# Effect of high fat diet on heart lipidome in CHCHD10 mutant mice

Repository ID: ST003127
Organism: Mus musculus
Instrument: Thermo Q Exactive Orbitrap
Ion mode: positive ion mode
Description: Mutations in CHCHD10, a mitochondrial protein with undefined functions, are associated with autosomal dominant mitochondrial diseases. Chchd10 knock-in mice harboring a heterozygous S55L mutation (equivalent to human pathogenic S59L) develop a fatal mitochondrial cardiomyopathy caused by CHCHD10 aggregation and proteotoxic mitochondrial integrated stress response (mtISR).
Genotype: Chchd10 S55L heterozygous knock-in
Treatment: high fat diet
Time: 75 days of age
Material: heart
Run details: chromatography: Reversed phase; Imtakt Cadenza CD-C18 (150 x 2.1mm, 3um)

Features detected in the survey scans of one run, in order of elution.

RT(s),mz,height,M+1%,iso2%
1172,848.2717,1.0e6,78,88
1172,819.5625,7.6e5,-,-
1172,338.2768,4.8e5,-,-
1173,708.5118,4.0e6,45,-
1173,676.5262,3.3e6,-,-
1173,722.5302,1.8e6,-,-
1173,707.4895,1.5e6,-,-
1173,655.4697,1.3e6,63,-
1174,617.5132,4.8e6,31,-
1174,960.7691,3.8e6,51,-
1174,607.3896,2.8e6,-,-
1174,685.4369,1.7e6,35,-
1174,721.5054,1.2e6,-,-
1174,738.5841,1.0e6,-,-
1174,392.2918,9.2e5,-,-
1174,747.6361,6.2e5,-,-
1175,736.5444,5.2e6,64,18
1175,723.5098,4.8e6,43,21
1175,800.5553,4.0e6,59,-
1175,1169.7374,3.1e6,74,-
1175,611.5406,3.1e6,48,-
1175,502.2924,1.7e6,-,-
1175,748.5619,1.5e6,-,-
1175,484.2821,1.5e6,-,-
1175,918.6852,1.4e6,-,-
1175,853.6800,1.2e6,-,-
1175,391.2837,1.1e6,-,-
1175,361.2736,7.5e5,-,-
1176,490.4253,3.1e6,-,-
1176,706.4938,6.9e5,-,-
1178,827.5744,2.8e6,-,-
1178,788.7775,1.9e6,-,-
1181,473.3987,3.6e6,30,-
1182,826.5717,4.7e6,-,-
1182,800.1052,2.1e6,-,-
1184,705.5617,2.1e6,-,-
1185,844.6064,3.2e6,47,-
1185,846.6661,1.5e6,-,-
1185,742.6123,1.5e6,-,-
1187,655.5654,2.5e6,-,-
1188,538.6195,1.4e6,-,-
1189,656.5691,1.8e6,-,-
1189,671.1868,1.1e6,-,-
1189,890.6618,1.0e6,-,-
1189,655.5373,6.3e5,-,-
1190,767.5786,1.8e6,-,-
1190,791.5801,1.6e6,-,-
1190,734.6039,1.4e6,-,-
1190,670.1869,9.7e5,-,-
1190,834.5395,8.6e5,-,-
1190,603.5346,2.8e5,-,-
1191,641.5142,1.5e6,63,-
1191,313.2734,1.4e6,-,-
1191,803.5744,1.3e6,-,-
1191,731.6069,1.1e6,-,-
1191,868.6043,8.4e5,88,-
1191,806.6422,5.7e5,-,-
1192,532.4395,5.3e6,32,-
1192,818.5639,5.1e6,64,-
1192,801.6184,1.2e6,-,-
1192,587.5391,9.8e5,-,-
1192,821.6230,6.1e5,-,-
1192,849.6260,5.9e5,-,-
1193,798.6356,5.6e6,54,7
1193,916.7450,3.1e6,67,-
1193,775.5457,7.6e5,-,-
1193,388.3419,7.2e5,-,-
1193,745.5922,5.7e5,-,-
1193,667.5289,5.6e5,-,-
1193,339.2889,5.5e5,-,-
1195,750.5378,3.9e6,46,-
1195,833.6506,3.8e6,44,16
1195,852.5864,2.9e6,63,-
1195,534.5247,2.0e6,47,-
1195,1074.0624,1.9e6,79,-
1195,282.2788,1.3e6,10,-
1195,596.6094,1.2e6,46,-
1195,1097.0474,7.4e5,-,-
1195,833.5866,5.7e5,-,-
1195,771.6362,5.3e5,-,-
1196,559.5171,4.4e6,42,6
1196,663.4954,2.6e6,42,22
1196,610.6246,2.5e6,38,-
1196,582.5944,1.5e6,45,-
1196,575.4907,1.5e6,55,-
1196,552.5351,1.1e6,41,-
1196,735.5725,8.2e5,-,-
1196,596.5247,6.0e5,-,-
1196,904.6016,5.3e5,-,-
1196,281.2948,4.9e5,-,-
1196,643.5278,3.8e5,-,-
1197,852.6467,5.4e6,55,16
1197,689.5107,2.0e6,61,-
1197,581.5727,1.4e6,28,-
1197,679.4700,1.3e6,-,-
1197,796.6196,1.3e6,-,-
1197,595.5878,1.2e6,-,-
1197,641.6657,3.5e5,-,-
1197,692.6413,3.4e5,-,-
1198,804.5893,3.5e6,65,-
1198,844.6444,2.8e6,62,44
1198,705.4859,1.4e6,46,22
1198,736.5860,1.2e6,64,-
1198,584.5611,1.2e6,29,-
1198,798.5400,1.1e6,51,-
1198,921.5911,9.8e5,-,-
1198,766.5364,9.6e5,45,-
1198,783.5731,7.2e5,-,-
1198,775.6032,6.7e5,-,-
1198,807.5729,6.3e5,-,-
1198,872.6854,5.0e5,49,-
1198,858.5979,4.3e5,-,-
1198,687.5678,4.1e5,-,-
1198,817.5559,4.0e5,-,-
1198,878.5862,3.5e5,-,-
1198,837.6832,3.3e5,-,-
1198,613.1821,3.2e5,-,-
1199,724.5633,1.0e6,-,-
1199,860.6135,9.2e5,-,-
1199,819.6419,7.5e5,-,-
1199,827.6211,7.4e5,-,-
1199,876.6439,4.9e5,-,-
1199,824.5554,4.7e5,-,-
1199,721.5924,3.6e5,68,-
1199,874.6278,3.0e5,-,-
1199,866.5840,3.0e5,-,-
1200,832.5834,8.6e5,-,-
1200,895.5737,7.8e5,69,-
1200,622.5405,6.5e5,49,-
1200,1050.8378,3.9e5,-,-
1200,666.4620,2.5e5,-,-
1200,574.5174,2.3e5,-,-
1202,808.5831,3.9e6,48,-
1202,731.5773,2.7e6,22,-
1202,823.6043,1.7e6,-,-
1202,822.5394,1.1e6,28,-
1202,830.5668,4.0e5,-,-
1202,741.3904,3.7e5,-,-
1202,1026.7396,3.0e5,-,-
1202,600.5332,2.6e5,-,-
1202,859.6011,2.5e5,-,-
1203,874.6677,2.4e6,73,-
1203,1155.8010,1.7e6,62,27
1203,742.5364,1.5e6,46,-
1203,816.5252,1.3e6,57,-
1203,560.5402,9.2e5,35,-
1203,578.5508,7.7e5,34,-
1203,768.5849,6.9e5,-,-
1203,1177.7821,5.8e5,87,-
1203,715.5282,5.1e5,47,-
1203,855.6589,3.4e5,-,-
1203,1025.7370,2.9e5,-,-
1203,758.5087,2.3e5,-,-
1204,793.6134,3.0e6,67,-
1204,710.5703,1.9e6,52,22
1204,806.5679,1.1e6,-,-
1204,890.6628,8.7e5,57,-
1204,704.5946,7.1e5,61,-
1204,579.5344,5.0e5,-,-
1204,879.6961,3.6e5,-,-
1204,731.4999,3.0e5,-,-
1204,424.3637,2.3e5,-,-
1205,540.5339,5.7e5,-,-
1205,846.6688,4.4e5,-,-
1205,730.6100,3.8e5,-,-
1206,847.6909,8.5e5,57,-
1206,670.5616,7.1e5,45,-
1206,833.6047,5.4e5,-,-
1206,536.1651,3.5e5,-,-
1207,605.5511,5.2e6,46,9
1207,755.5778,4.5e6,-,-
1207,784.5254,3.4e6,50,14
1207,822.5996,2.6e6,-,-
1207,790.5353,2.4e6,44,-
1207,577.5201,2.2e5,-,-
1209,848.6520,4.2e6,54,-
1209,878.6613,5.6e5,-,-
1209,1156.7693,4.2e5,-,-
1209,1134.7891,4.1e5,-,-
1209,830.5198,3.6e5,-,-
1209,806.5096,3.0e5,-,-
1210,853.6786,2.4e6,50,15
1210,624.5198,4.5e5,-,-
1210,878.5995,3.1e5,-,-
1210,875.5087,2.4e5,-,-
1210,866.5892,2.3e5,-,-
1211,767.5788,1.1e6,-,-
1211,751.5633,9.2e5,-,-
1211,716.5582,7.7e5,45,-
1211,713.5810,3.6e5,-,-
1211,848.6146,3.6e5,-,-
1211,723.5111,3.1e5,-,-
1212,783.6335,1.9e6,47,-
1212,863.6332,1.7e6,-,-
1212,707.5016,1.6e6,53,19
1212,792.5893,8.2e5,-,-
1212,693.5321,5.0e5,-,-
1212,614.5542,4.6e5,50,-
1212,892.6787,4.1e5,-,-
1212,1121.9968,3.8e5,-,-
1212,736.5434,3.3e5,-,-
1212,886.6276,3.0e5,-,-
1213,824.6129,3.9e6,50,-
1213,563.4647,2.3e6,38,-
1213,1108.7733,8.5e5,53,-
1213,579.4384,7.5e5,47,-
1213,424.4145,4.2e5,-,-
1213,1130.7518,4.1e5,102,-
1213,769.5887,3.8e5,-,-
1213,669.1778,3.5e5,35,-
1213,694.5619,3.4e5,-,-
1213,368.3883,2.4e5,-,-
1214,655.4697,2.4e6,44,14
1214,872.7175,1.9e6,57,14
1214,558.5095,1.7e6,-,-
1214,523.4722,1.5e6,35,-
1214,700.5636,1.3e6,36,-
1214,827.6616,1.1e6,-,-
1214,599.5039,8.2e5,60,-
1214,888.6455,8.1e5,-,-
1214,361.2733,5.0e5,-,-
1214,631.5661,4.8e5,-,-
1214,879.6656,3.6e5,-,-
1214,880.6113,3.0e5,-,-
1214,369.3512,2.4e5,-,-
1214,726.6238,2.4e5,-,-
1216,813.6828,5.8e6,49,14
1216,778.6172,4.5e6,50,-
1216,756.6340,3.8e6,52,12
1216,794.6423,3.0e6,-,-
1216,617.5139,2.4e6,41,11
1216,738.6231,1.1e6,68,-
1216,285.2420,9.2e5,29,25
1216,650.5349,6.9e5,-,-
1216,835.6647,6.0e5,-,-
1216,651.5386,5.4e5,-,-
1216,817.5545,4.3e5,-,-
1216,685.4356,3.2e5,-,-
1216,708.5779,2.7e5,-,-
1216,663.9498,2.3e5,-,-
1217,681.4850,4.4e6,44,13
1217,643.5293,4.1e6,45,13
1217,750.5599,1.6e6,-,-
1217,829.6807,1.4e6,46,-
1217,754.6173,3.0e5,-,-
1217,576.5713,2.6e5,-,-
1217,860.6845,2.5e5,-,-
1217,290.2688,2.3e5,-,-
1218,549.4876,5.8e6,38,8
1218,605.4542,2.0e6,41,17
1218,625.5197,8.5e5,48,-
1218,567.4979,7.1e5,53,-
1218,1006.8122,5.3e5,78,-
1218,870.6199,2.9e5,-,-
1218,383.3307,2.6e5,-,-
1218,809.6715,2.3e5,-,-
1219,691.5265,3.7e6,46,-
1219,830.6050,3.5e6,51,16
1219,1189.7654,3.0e6,69,24
1219,697.3652,1.8e6,32,6
1219,825.6849,1.8e6,53,15
1219,1171.7550,9.5e5,56,35
1219,736.5865,8.7e5,44,34
1219,757.5941,6.4e5,-,-
1219,387.2890,5.4e5,42,-
1219,718.2948,2.9e5,-,-
1219,881.6133,2.2e5,-,-
1220,669.5445,1.4e6,40,-
1220,922.2892,6.2e5,-,-
1220,923.2919,6.2e5,70,40
1220,526.4313,3.1e5,-,-
1221,311.2577,2.6e6,22,-
1221,741.5426,3.0e5,-,-
1221,789.5440,2.9e5,-,-
1221,833.5843,2.8e5,-,-
1221,563.5514,2.6e5,-,-
1221,764.6414,2.3e5,-,-
1221,847.6689,2.3e5,-,-
1223,876.6838,7.5e5,66,-
1223,572.4496,2.6e5,-,-
1224,828.6466,5.5e6,49,18
1224,850.6674,3.5e6,59,15
1224,916.6787,9.4e5,56,-
1224,842.5436,8.0e5,41,-
1224,848.5540,6.7e5,44,-
1224,854.6612,5.7e5,53,-
1224,782.6475,5.0e5,50,-
1224,474.4024,2.5e5,-,-
1224,392.2881,2.4e5,-,-
1224,570.5283,2.2e5,-,-
1225,818.5420,1.2e6,50,-
1225,803.6640,9.6e5,66,-
1225,742.5747,4.8e5,50,-
1225,881.7096,4.4e5,48,-
1225,722.5922,2.4e5,-,-
1226,770.6032,1.6e6,39,-
1226,824.5539,1.3e6,49,-
1226,627.5342,4.8e5,-,-
1226,1155.0220,3.5e5,-,-
1226,914.7225,3.1e5,-,-
1226,438.3789,2.7e5,-,-
1226,530.3244,2.3e5,-,-
1227,712.5869,2.1e6,46,-
1227,717.5433,7.6e5,53,-
1227,889.6470,3.2e5,-,-
1227,733.5169,3.0e5,-,-
1227,906.6268,2.3e5,-,-
1228,550.6282,9.1e5,48,-
1228,624.6033,8.0e5,56,27
1228,1132.0930,7.3e5,82,27
1228,672.5556,4.4e5,-,-
1228,806.6467,4.3e5,-,-
1228,846.6331,4.3e5,-,-
1228,869.6718,3.6e5,-,-
1228,900.8010,3.2e5,-,-
1228,902.8147,2.9e5,-,-
1228,496.5087,2.7e5,-,-
1230,1154.0758,3.0e6,85,41
1230,604.5067,2.9e6,44,10
1230,667.6703,1.7e6,44,-
1230,653.6549,1.6e6,52,-
1230,890.6629,1.2e6,65,-
1230,530.5300,1.1e6,39,-
1230,676.5508,1.0e6,46,-
1230,652.5866,8.7e5,47,-
1230,639.6370,5.5e5,-,-
1230,684.5785,4.3e5,-,-
1230,728.6020,3.3e5,-,-
1230,684.4869,2.4e5,-,-
1231,593.5140,3.3e6,36,8
1231,263.2368,5.3e5,-,-
1231,264.2680,3.7e5,-,-
1232,700.4730,7.2e5,36,-
1232,778.6538,3.4e5,-,-
1232,753.6397,2.4e5,-,-
1233,664.5889,1.7e6,50,18
1233,551.5505,1.5e6,35,-
1233,822.6013,1.3e6,50,-
1233,678.6028,9.9e5,62,23
1233,726.4901,9.0e5,41,-
1233,962.7871,6.2e5,43,-
1233,972.7352,5.7e5,88,-
1233,994.7149,5.0e5,65,-
1233,652.6706,3.3e5,-,-
1233,598.5767,2.7e5,-,-
1233,677.4647,2.4e5,-,-
1233,685.5809,2.3e5,-,-
1234,826.6624,1.1e6,-,-
1234,808.6567,7.5e5,-,-
1234,600.5708,5.7e5,-,-
1234,715.5880,4.5e5,-,-
1234,709.4981,4.1e5,58,-
1234,692.6176,3.6e5,-,-
1234,699.5956,2.5e5,-,-
1234,646.5244,2.4e5,-,-
1234,1158.1091,2.2e5,-,-
1236,718.6105,4.9e6,49,13
1236,1180.0915,1.3e6,68,32
1236,850.5701,2.7e5,-,-
1236,661.9515,2.4e5,-,-
1237,693.6859,1.2e6,52,-
1237,636.6006,1.1e6,46,-
1237,679.6711,1.0e6,45,-
1237,618.5816,7.2e5,50,-
1237,556.5457,4.7e5,-,-
1238,624.2360,3.9e6,56,37
1238,798.6005,2.6e6,46,-
1238,630.5220,2.3e6,54,25
1238,665.5114,2.1e6,53,-
1238,744.6256,1.5e6,53,-
1238,714.5862,8.2e5,-,-
1238,650.6189,6.1e5,61,-
1238,719.5438,5.0e5,70,-
1238,820.5839,4.8e5,53,-
1238,665.6554,3.8e5,-,-
1238,724.6072,3.4e5,-,-
1238,740.5921,2.9e5,73,-
1238,736.6080,2.6e5,-,-
1238,685.4361,2.5e5,-,-
1238,674.5725,2.3e5,-,-
1239,660.5560,5.5e6,52,-
1239,691.5267,1.8e6,-,-
1239,968.6995,1.3e6,62,24
1239,829.5887,9.3e5,-,-
1239,707.5005,6.7e5,-,-
1239,666.5774,6.1e5,-,-
1239,923.6082,6.0e5,57,-
1239,698.5934,5.4e5,-,-
1239,708.5060,5.3e5,-,-
1239,341.3049,2.3e5,-,-
1240,686.5714,4.6e6,55,14
1240,800.6521,2.0e6,60,-
1240,854.6033,1.3e6,50,-
1240,946.7178,1.3e6,60,30
1240,644.5967,9.4e5,43,-
1240,626.5864,8.1e5,35,-
1240,726.5413,8.0e5,40,-
1240,702.5664,6.5e5,52,-
1240,818.5474,5.2e5,-,-
1240,845.7084,2.2e5,-,-
